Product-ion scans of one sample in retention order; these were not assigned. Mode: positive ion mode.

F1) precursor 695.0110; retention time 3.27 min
{"masses": [487.1600,531.0912,613.0769,637.0533,649.7344,651.0471,677.5083],
 "heights": [2,17,6,42,3,100,6]}

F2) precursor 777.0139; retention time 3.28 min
{"masses": [569.0238,613.1781,646.5116,687.0299,695.1252,701.2220,705.6210,716.8075,717.7633,719.0562,732.4553,733.0742,733.7668,745.4677,746.7247,748.0690,755.2269,759.6274],
 "heights": [10,13,4,5,14,8,5,6,5,50,10,100,5,7,7,11,7,13]}

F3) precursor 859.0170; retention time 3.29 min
{"masses": [281.1156,499.4162,520.3102,599.3636,645.6318,670.4806,671.4899,675.3656,698.5439,778.8722,791.7572,799.2985,801.1788,815.2853,824.3213,826.9236,841.4672,851.1484],
 "heights": [34,47,37,46,32,40,35,35,39,42,47,100,50,68,47,55,48,38]}

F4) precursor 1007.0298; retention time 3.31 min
{"masses": [269.1855,389.2798,438.3671,567.4413,575.5576,589.5994,607.5763,637.6979,650.5729,690.6052,767.4670,833.5021,875.7958,961.6162,970.8507,974.3931,975.5471,989.7964],
 "heights": [43,40,28,21,27,20,24,35,26,20,24,36,28,27,29,37,41,100]}

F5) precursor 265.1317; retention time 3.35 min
{"masses": [122.0545,123.1652,127.0661,144.1112,165.1149,179.1909,189.0578,205.2137,207.1429,209.1201,219.1287,221.1258,222.1771,223.1731,229.2612,237.2977,247.1888,248.1795],
 "heights": [15,11,8,8,7,6,6,26,15,29,16,46,9,8,6,7,100,16]}

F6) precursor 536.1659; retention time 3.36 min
{"masses": [147.0659,149.0449,167.0555,221.0844,223.0635,225.0430,239.0949,281.0513,299.0619,326.9655,341.0180,344.9764,359.0288,415.0367,503.1076],
 "heights": [2,51,15,10,10,4,6,58,100,5,8,21,16,44,3]}

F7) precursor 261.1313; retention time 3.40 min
{"masses": [147.0420,149.1462,163.1672,175.0902,179.0044,206.9361,212.2294,214.1389,215.1502,216.2410,217.1339,220.7804,226.1892,227.0677,229.1546,233.1416,243.1745,244.0889],
 "heights": [5,7,9,8,6,5,37,5,5,11,4,4,7,5,14,6,100,35]}

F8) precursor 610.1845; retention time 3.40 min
{"masses": [149.0448,167.0553,221.0841,225.0427,239.0946,266.9985,281.0510,285.0096,299.0618,344.9759,355.0698,400.9848,415.0364,418.9951,489.0548],
 "heights": [16,5,25,3,16,3,12,29,22,5,100,10,11,7,2]}

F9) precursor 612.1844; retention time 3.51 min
{"masses": [149.0448,221.0842,223.0803,239.0947,241.0908,281.0514,283.0491,285.0095,286.0096,287.0067,299.0614,301.0593,355.0697,356.0704,357.0674,402.9825,417.0346,420.9924],
 "heights": [22,25,11,17,7,12,8,24,9,20,19,15,61,41,100,12,14,9]}

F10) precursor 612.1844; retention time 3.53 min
{"masses": [221.0708,223.0719,267.0610,269.0766,281.0799,282.1328,283.0715,355.1047,356.1144,357.0867,357.7385,371.2628,373.1433,417.1768,491.1981,579.3032,594.2927,595.3385],
 "heights": [4,3,3,3,5,2,5,56,33,100,7,2,6,3,3,10,3,7]}

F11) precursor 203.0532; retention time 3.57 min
{"masses": [101.0579,103.0895,114.1460,115.1332,142.9591,143.9457,146.0774,147.1868,150.0923,157.0314,161.1562,171.1220,175.2213,184.0876,185.1202,186.1577,193.1235,195.0459],
 "heights": [8,10,8,5,58,16,19,31,11,33,100,4,50,6,82,30,8,10]}

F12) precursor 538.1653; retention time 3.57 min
{"masses": [149.0448,150.0437,151.0415,167.0554,221.0846,223.0664,281.0512,282.0512,283.0483,299.0617,300.0625,301.0590,343.0155,344.9755,345.9764,346.9741,361.0259,417.0345],
 "heights": [98,13,28,30,15,11,49,23,57,87,40,100,10,15,13,44,18,34]}

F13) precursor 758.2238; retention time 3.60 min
{"masses": [149.0449,167.0554,221.0841,223.0635,225.0428,239.0947,281.0510,285.0103,299.0617,341.0174,344.9763,355.0698,359.0286,415.0365,429.0891,460.9576,474.9999,503.1014],
 "heights": [60,20,35,4,25,23,55,16,100,38,18,42,75,50,14,3,7,4]}

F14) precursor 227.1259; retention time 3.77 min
{"masses": [151.0520,195.1045,197.1077,198.1447,208.1697,209.1512],
 "heights": [27,7,3,2,100,36]}

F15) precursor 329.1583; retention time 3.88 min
{"masses": [95.0469,98.9843,123.0417,125.0211,136.0495,137.0574,138.0652,165.0522,181.0836,183.0628,195.0990,197.0784,237.1100,239.0889,255.1203,329.1572],
 "heights": [2,3,14,3,1,22,5,2,13,25,6,23,1,4,52,100]}

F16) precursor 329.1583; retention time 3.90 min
{"masses": [123.0580,125.0432,137.0461,138.0471,165.0547,181.0592,183.1010,195.1304,197.1200,237.1485,239.1850,253.0800,255.1538,255.8950,269.3139,271.1686,297.1584,311.1981],
 "heights": [10,2,29,4,6,17,32,15,31,5,8,7,100,2,3,2,3,5]}

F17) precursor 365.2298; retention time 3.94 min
{"masses": [106.8996,123.0797,149.0583,151.0727,183.0997,185.0422,195.0992,203.0531,208.8295,251.0870,305.1721,307.1155,307.1549,347.1811,358.8569],
 "heights": [19,26,27,100,47,44,89,38,19,35,52,37,38,30,18]}

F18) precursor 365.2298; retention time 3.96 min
{"masses": [151.1453,185.1902,209.1683,227.0907,249.2256,289.3315,291.2307,295.3492,305.1561,307.2417,319.3697,321.1724,329.3203,333.3599,337.3316,347.2794,348.2204,356.3796],
 "heights": [12,8,8,11,10,9,8,8,34,14,12,13,18,20,9,100,41,15]}

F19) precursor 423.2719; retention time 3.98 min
{"masses": [253.3086,291.2474,321.2684,323.1163,335.2965,351.2938,361.3618,363.3459,365.3241,379.2554,387.3643,388.4301,391.2596,394.9068,405.2651,406.3796,414.6895,423.2760],
 "heights": [9,8,7,8,10,8,8,28,19,12,20,7,18,7,89,20,100,60]}

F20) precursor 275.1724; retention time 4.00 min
{"masses": [173.1589,185.0590,211.0981,215.0715,217.1987,229.2793,233.1791,240.0804,257.2259,258.1588],
 "heights": [3,2,3,3,3,3,4,23,26,100]}

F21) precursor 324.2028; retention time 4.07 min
{"masses": [113.0582,140.1435,141.1470,203.8398,209.0759,235.1334,237.7908,242.0206,257.9214,293.1334,306.1692,306.1983],
 "heights": [3,22,3,3,2,4,2,2,2,100,6,4]}

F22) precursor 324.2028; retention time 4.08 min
{"masses": [140.1280,179.1978,192.2115,240.1610,266.2948,267.1755,277.2496,280.2375,281.2932,288.2846,289.2326,292.1979,293.1901,294.3065,296.2115,306.1549,307.1981,315.7530],
 "heights": [23,11,8,12,27,19,13,15,8,10,21,31,51,13,8,100,52,8]}

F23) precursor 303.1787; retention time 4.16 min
{"masses": [99.0801,155.1347,172.2015,211.2093,216.1185,229.1437,231.2709,239.0946,240.1180,245.2117,246.2817,247.1643,257.2963,259.2248,260.2808,271.1241,285.2050,286.1910],
 "heights": [6,7,8,5,6,6,10,8,4,5,6,4,7,4,6,100,34,14]}

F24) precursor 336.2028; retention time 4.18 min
{"masses": [101.0771,115.0458,123.0520,143.1148,155.1328,169.0832,173.0910,201.1288,243.2915,251.2673,261.3228,271.0655,273.2347,291.2256,300.1223,301.1916,318.2405,319.1767],
 "heights": [9,24,42,8,8,19,11,14,13,11,14,6,7,15,7,54,83,100]}

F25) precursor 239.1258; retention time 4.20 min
{"masses": [133.0678,163.0470,163.8026,193.1390,207.1566,209.0947,221.1017],
 "heights": [2,100,3,3,2,23,11]}

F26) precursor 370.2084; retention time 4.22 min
{"masses": [89.0176,133.0381,177.0807,221.0941,265.1134,352.4270,353.2092,354.0261],
 "heights": [4,6,16,7,20,5,100,2]}

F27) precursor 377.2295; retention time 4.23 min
{"masses": [112.0651,123.0806,139.0721,140.1436,147.9890,151.0719,153.0911,157.8147,165.0881,185.8434,197.1115,211.0954,251.1621,254.1714,293.1851,294.1886,302.1837,303.1908],
 "heights": [36,52,38,38,33,100,49,35,79,32,37,40,64,34,65,56,80,63]}

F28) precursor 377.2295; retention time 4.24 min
{"masses": [209.2159,247.2396,251.2334,299.0975,301.2763,303.2939,314.2057,317.2406,319.1410,331.2632,333.2108,341.2425,342.1616,345.2129,359.2679,360.2851,361.2812,368.9477],
 "heights": [9,10,24,10,10,21,13,20,23,17,14,22,29,47,100,27,12,51]}

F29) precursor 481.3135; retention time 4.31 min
{"masses": [123.0945,157.1270,181.1486,215.1237,353.2513,368.6736,369.3649,387.1859,393.3087,405.2173,421.3035,423.3304,445.4402,449.3976,463.3293,464.2954,472.0717,473.0443],
 "heights": [14,21,21,11,24,18,86,100,13,89,20,55,11,20,94,28,10,85]}

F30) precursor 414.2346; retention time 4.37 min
{"masses": [133.0988,177.0994,209.1081,221.1321,251.1053,255.3020,265.2108,270.3374,273.8267,309.3040,329.2383,353.2846,354.2798,382.2989,396.1698,397.2653,398.1851,406.3487],
 "heights": [9,6,4,16,3,6,8,3,5,21,10,4,7,4,21,100,5,4]}

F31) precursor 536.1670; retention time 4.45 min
{"masses": [149.0451,167.0557,221.0846,223.0637,225.0433,239.0951,281.0516,299.0623,326.9657,341.0184,344.9770,355.0700,359.0291,415.0372,503.1076],
 "heights": [49,16,10,10,3,7,58,100,4,8,22,2,16,46,3]}

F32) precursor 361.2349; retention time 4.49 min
{"masses": [123.0994,139.0387,155.0985,197.2355,211.2257,213.0901,229.1448,255.1070,269.1456,271.1591,287.2506,298.3555,303.1466,315.1996,316.2978,329.2659,343.2090,344.2546],
 "heights": [11,11,11,20,16,26,38,41,18,16,27,17,13,13,24,28,100,32]}

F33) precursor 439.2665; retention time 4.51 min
{"masses": [209.1510,265.1943,267.2806,281.0298,291.2403,307.2538,321.1775,325.2064,351.1845,361.3521,363.3000,365.3329,375.2320,379.3243,381.2571,407.2720,421.2904,422.2717],
 "heights": [17,15,19,17,10,16,10,9,23,9,22,26,10,61,35,28,100,14]}

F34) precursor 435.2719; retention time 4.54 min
{"masses": [98.9843,103.0389,106.9018,123.0417,133.0857,151.0732,197.0773,208.9542,210.9499,212.9480,221.1513,233.1511,252.7938,253.1774,255.1220,293.1832,363.2645,377.6870],
 "heights": [100,10,3,4,6,3,3,5,21,6,5,8,3,3,4,26,4,3]}

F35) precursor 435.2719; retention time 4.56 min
{"masses": [269.1187,293.2386,320.9383,322.9661,324.9887,329.1949,338.0765,360.3255,361.3383,363.3554,375.1594,377.2342,382.4352,391.2428,400.2221,403.2412,417.3435,418.3134],
 "heights": [13,40,19,100,25,16,11,10,14,24,11,34,19,11,10,29,58,15]}

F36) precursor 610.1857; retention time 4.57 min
{"masses": [149.0449,167.0554,221.0842,225.0428,239.0948,266.9985,281.0512,285.0097,299.0618,344.9761,355.0699,400.9847,415.0365,418.9952],
 "heights": [16,4,24,2,16,3,12,27,21,5,100,10,9,7]}

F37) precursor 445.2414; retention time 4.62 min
{"masses": [137.0474,181.0738,183.1434,195.0984,235.1623,237.1171,239.2005,253.1463,255.1950,311.1946,313.2471,341.0748,371.2427,385.2798,387.2278,427.3437,429.0854,436.9019],
 "heights": [9,21,6,49,6,10,9,48,6,26,43,6,81,10,5,13,100,6]}

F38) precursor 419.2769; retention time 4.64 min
{"masses": [127.0053,213.1403,255.0831,269.1928,271.1696,275.1276,287.1357,293.2291,315.2386,327.1913,329.2946,345.2722,359.3028,383.3317,387.3175,389.3026,401.2055,402.2731],
 "heights": [33,49,32,19,35,69,38,20,31,19,21,100,20,18,50,44,93,27]}

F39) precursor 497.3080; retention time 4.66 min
{"masses": [195.1239,227.1702,239.1290,241.1867,271.1690,315.1821,433.2924,437.2685,439.3751,465.3006,466.0065,479.4229],
 "heights": [10,6,14,2,29,22,6,2,3,100,4,3]}

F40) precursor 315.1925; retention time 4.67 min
{"masses": [163.0726,177.0883,207.0987,209.1143,239.1251],
 "heights": [100,19,8,8,19]}

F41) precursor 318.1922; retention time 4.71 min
{"masses": [95.0526,97.1086,99.0892,102.0997,115.0395,157.1118,165.0818,169.1603,209.1258,227.2230,229.1428,241.1743,265.2295,282.3257,283.1306,286.1719,300.2094,301.1540],
 "heights": [3,9,9,13,4,21,5,7,3,5,3,8,3,4,23,8,14,100]}

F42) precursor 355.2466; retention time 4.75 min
{"masses": [165.0370,195.0436,209.1414,241.1229,241.8570,247.2235,265.2458,267.1447,277.1624,285.1404,295.2480,309.3336,323.2447,337.1658],
 "heights": [5,52,5,100,3,3,2,5,16,80,2,6,9,9]}

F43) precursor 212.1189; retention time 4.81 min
{"masses": [83.0381,109.0500,110.0986,116.1161,134.1687,136.0973,148.1537,149.0833,150.0978,156.1856,166.0743,170.1055,177.1920,180.1144,182.1490,184.1648,194.1341,195.1716],
 "heights": [2,2,2,2,2,2,4,3,3,3,7,14,6,5,8,11,100,23]}

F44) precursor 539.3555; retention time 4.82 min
{"masses": [123.0805,149.0449,150.0435,151.0416,167.0557,181.1220,281.0524,282.0514,283.0484,284.0489,299.0615,300.0618,301.0586,302.0592,345.9759,346.9752,347.9740,418.0346],
 "heights": [49,100,38,36,31,27,30,41,54,42,56,77,98,84,25,43,43,30]}

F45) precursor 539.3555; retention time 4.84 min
{"masses": [123.0958,181.1062,215.0866,255.0685,282.1014,283.0656,284.1146,409.3116,411.3767,427.3492,445.2621,461.7181,463.3023,479.2585,481.3255,506.1703,521.4610,522.2351],
 "heights": [8,14,32,4,7,8,5,8,6,7,37,5,68,6,21,35,29,100]}

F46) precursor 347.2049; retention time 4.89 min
{"masses": [211.1986,219.2483,249.1474,269.2774,273.3001,275.0913,284.2471,287.2153,289.1693,301.3489,303.1810,304.2121,311.3616,312.2659,315.1262,329.2721,330.2553,339.0824],
 "heights": [8,12,7,10,11,14,7,7,19,18,13,9,23,12,57,100,55,13]}

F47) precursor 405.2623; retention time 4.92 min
{"masses": [129.1584,137.0575,156.8592,183.0984,193.1332,197.1118,199.0873,236.8678,347.1493,358.2474],
 "heights": [27,32,27,32,29,36,32,25,34,100]}

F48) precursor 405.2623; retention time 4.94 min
{"masses": [179.1839,273.1975,292.3418,304.2201,305.1885,311.2419,330.3211,345.2279,347.3708,359.3839,360.3664,369.3894,370.2857,371.4043,373.3398,387.2677,388.3219,397.0812],
 "heights": [8,12,10,56,8,9,9,15,20,7,12,12,9,8,11,100,46,7]}

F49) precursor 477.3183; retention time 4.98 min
{"masses": [197.1024,211.1078,255.1909,269.1239,271.1463,285.1873,295.1916,329.2389,345.2074,367.3141,383.2880,387.1494,401.1930,403.3165,419.2488,445.2011,459.2910,460.3081],
 "heights": [21,24,44,49,51,35,40,45,41,28,37,21,39,59,37,76,95,100]}

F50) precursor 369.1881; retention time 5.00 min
{"masses": [179.1509,181.1871,197.1694,209.1461,221.1040,235.2061,237.2056,252.9004,255.1420,281.2570,295.2112,299.2024,309.2213,311.2768,333.4004,337.2358,351.2148,352.3430],
 "heights": [17,19,28,19,20,21,60,16,45,24,79,23,64,27,16,54,100,19]}

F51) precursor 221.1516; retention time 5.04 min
{"masses": [102.1105,109.0776,111.1067,123.1042,125.1579,133.1484,137.1618,147.1559,149.1859,151.0520,159.0926,161.1860,165.1799,171.1924,179.1635,185.1738,193.2100,203.1606],
 "heights": [4,2,4,7,4,2,6,3,5,30,3,29,4,3,37,5,11,100]}

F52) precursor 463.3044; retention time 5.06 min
{"masses": [271.1086,305.2061,359.2948,369.1540,387.3083,389.2155,401.3446,403.2622,404.1308,405.2337,427.3152,428.3125,431.2193,433.0883,445.2521,446.1799,447.3124,454.3445],
 "heights": [7,5,8,14,9,7,9,7,5,25,7,5,34,9,50,100,4,5]}

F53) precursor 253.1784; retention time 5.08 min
{"masses": [123.0695,151.0260,183.0360,193.1045,195.0612,207.1269,217.1399,221.1006,225.2323,235.1365],
 "heights": [2,7,100,3,4,4,5,21,2,47]}

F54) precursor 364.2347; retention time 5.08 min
{"masses": [91.9633,97.0650,99.0442,101.0599,113.0599,115.0757,123.0803,137.0957,139.0727,149.0236,169.0857,178.9276,249.1617,292.2150,322.9702,346.2022,355.1537,364.2393],
 "heights": [5,14,19,6,19,12,15,5,8,6,6,5,5,10,5,17,5,100]}

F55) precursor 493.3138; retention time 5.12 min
{"masses": [139.0820,197.0486,329.2451,361.2473,365.2444,377.2805,399.0734,403.3327,405.1833,417.3395,419.2343,433.3480,435.3182,457.4749,461.3028,475.3202,476.1985,484.7713],
 "heights": [10,9,14,9,8,8,10,11,8,25,17,24,87,16,41,100,21,21]}

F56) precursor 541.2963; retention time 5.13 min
{"masses": [151.0729,163.0728,165.0885,177.0885,195.0989,207.0990,209.1147,225.1095,239.1254,241.1409,253.1407,271.1517,283.1516,285.1675,315.1776,541.2964],
 "heights": [7,64,8,6,100,15,6,2,64,6,3,15,8,2,4,8]}

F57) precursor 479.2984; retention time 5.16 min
{"masses": [104.1069,107.8579,123.0804,139.0719,157.2003,195.0982,233.7603,265.1761,267.2869,281.2668,295.1359,330.6771],
 "heights": [100,55,71,59,47,58,57,91,57,53,49,57]}

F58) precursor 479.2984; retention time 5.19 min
{"masses": [271.1197,297.2285,321.1398,349.2572,385.2550,391.3815,403.1897,405.2947,419.3173,420.2678,421.3415,434.7414,435.9118,443.1292,444.2195,447.2522,461.2610,462.3852],
 "heights": [12,20,10,10,23,12,49,15,27,14,51,11,10,14,17,50,100,40]}

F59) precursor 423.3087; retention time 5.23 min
{"masses": [181.1024,197.1502,213.2160,215.0735,273.3379,323.2063,329.1673,335.2531,347.2126,349.3472,363.1508,365.2364,378.3133,387.2945,391.2831,405.2579,406.2797,414.8689],
 "heights": [6,4,9,10,5,5,7,9,100,7,18,77,6,7,12,53,23,12]}

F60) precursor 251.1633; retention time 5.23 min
{"masses": [113.0600,123.0806,149.0598,151.0728,187.1481,191.1431,205.1224,221.1510,233.1175,233.1514,251.1620],
 "heights": [2,5,4,68,2,2,2,6,3,12,100]}

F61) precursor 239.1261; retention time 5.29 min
{"masses": [123.1048,133.1219,140.0591,151.1429,154.9998,163.0854,169.1237,179.1420,181.1666,183.1805,193.0184,195.1790,197.1661,203.1419,207.1775,209.0842,211.1159,221.1013],
 "heights": [6,11,10,4,13,26,6,14,13,4,12,6,6,11,8,6,13,100]}

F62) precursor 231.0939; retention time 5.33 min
{"masses": [105.0731,113.0046,124.0740,125.0424,147.1350,157.0594,169.1179,171.0891,173.2025,175.1837,185.1732,187.0878,189.1364,194.9378,199.1466,203.1724,213.1759,214.1766],
 "heights": [4,8,15,6,5,7,4,25,23,44,22,6,52,6,25,63,100,25]}

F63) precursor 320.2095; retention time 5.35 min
{"masses": [99.0794,123.0861,155.1597,156.9908,167.2079,185.1873,195.1770,227.2030,237.2331,245.2128,249.1416,250.2208,267.2798,284.1708,285.2104,301.3302,302.3591,303.2704],
 "heights": [6,7,5,6,5,7,10,16,12,10,7,8,11,4,23,6,62,100]}

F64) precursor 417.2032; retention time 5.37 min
{"masses": [211.0481,213.1064,255.0607,315.2219,329.1611,340.2879,347.2077,353.3193,357.2980,359.2758,371.2070,381.1580,382.2852,385.2168,398.4479,399.2402,400.1891,408.8558],
 "heights": [17,14,18,19,41,11,15,11,12,21,14,22,12,35,15,100,67,47]}

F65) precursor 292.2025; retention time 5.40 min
{"masses": [209.1706,218.2736,221.1903,222.2010,232.2273,234.1441,246.2774,257.1717,260.2258,274.2241,275.1370],
 "heights": [19,4,100,39,3,4,3,3,4,31,24]}

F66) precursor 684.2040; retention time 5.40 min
{"masses": [121.0649,133.0862,149.0450,167.0556,221.0844,223.0635,225.0431,239.0950,281.0514,285.0100,299.0623,324.9866,341.0181,355.0702,359.0289,400.9851,418.9959,429.0894],
 "heights": [21,5,45,12,34,7,36,23,11,33,21,5,46,28,100,13,9,5]}

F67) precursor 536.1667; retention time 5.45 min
{"masses": [149.0450,167.0556,195.0990,221.0843,223.0637,225.0433,239.0949,281.0515,299.0621,309.2036,326.9658,341.0182,344.9765,355.0706,359.0290,415.0369,503.1066],
 "heights": [49,16,3,10,10,4,6,56,100,7,4,8,21,2,16,45,3]}

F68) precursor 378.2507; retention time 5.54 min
{"masses": [97.0945,99.0670,111.0738,113.0535,115.0659,123.0638,137.1449,157.1229,248.1671,285.1403,292.2775,332.0769,343.2948,346.1819,359.6577,360.3048,361.1809,362.2885],
 "heights": [14,15,9,7,8,10,7,11,7,6,12,7,18,13,8,63,100,9]}

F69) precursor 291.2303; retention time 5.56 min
{"masses": [123.0050,139.0772,169.1291,209.2454,213.1797,215.1867,221.1635,227.1922,231.1287,233.1540,245.2520,249.2303,253.2378,255.2120,259.1119,273.1719,274.2179],
 "heights": [2,2,2,3,2,3,100,4,7,9,4,4,5,6,11,41,12]}

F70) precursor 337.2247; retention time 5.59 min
{"masses": [123.0983,193.1050,235.2896,249.2574,263.2278,265.2065,277.1817,279.1855,291.2790,292.1825,293.2096,295.2517,301.2512,305.1892,319.2520,320.2356,321.0001,337.2212],
 "heights": [3,3,3,4,3,5,8,7,6,24,5,3,7,25,37,100,4,9]}

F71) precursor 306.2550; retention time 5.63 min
{"masses": [123.0605,169.0851,222.1181,225.0317,234.2484,245.1203,246.1928,248.2271,260.2575,261.1944,264.2173,270.1392,271.2277,278.0150,288.1781,289.1788,292.8057,306.2545],
 "heights": [2,1,1,1,1,3,4,2,1,1,2,2,2,3,14,15,1,100]}

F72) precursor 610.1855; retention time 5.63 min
{"masses": [149.0449,167.0556,221.0843,225.0431,239.0948,266.9990,281.0513,285.0098,299.0619,344.9765,355.0700,400.9848,415.0367,418.9957,489.0564],
 "heights": [15,5,24,2,16,3,12,28,21,5,100,10,11,8,2]}

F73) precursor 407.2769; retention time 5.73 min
{"masses": [88.0944,304.1777,305.1945,319.2912,320.2739,323.2816,333.2458,334.3057,347.3103,349.2815,361.2782,363.2859,371.2409,372.2716,375.2262,388.3758,389.2903,390.2413],
 "heights": [39,56,90,10,13,7,8,23,34,23,14,10,16,24,28,9,100,45]}

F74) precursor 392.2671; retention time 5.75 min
{"masses": [97.0655,99.0442,113.0600,123.0800,149.0233,150.0261,224.1630,289.2018,290.2052,292.2021,307.2127,308.2161,332.1880,334.2131,356.2375,373.2594,374.2632,392.2729],
 "heights": [2,5,5,4,8,4,2,38,33,20,100,75,3,6,3,27,35,49]}

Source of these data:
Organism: Homo sapiens
Instrument: LTQ Orbitrap Velos
Preparation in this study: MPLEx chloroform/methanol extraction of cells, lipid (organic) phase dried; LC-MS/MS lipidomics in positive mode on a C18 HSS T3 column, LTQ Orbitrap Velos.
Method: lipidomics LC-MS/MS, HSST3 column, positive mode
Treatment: icMERS-CoV infection
Time: 0 h
Material: primary lung fibroblasts
Data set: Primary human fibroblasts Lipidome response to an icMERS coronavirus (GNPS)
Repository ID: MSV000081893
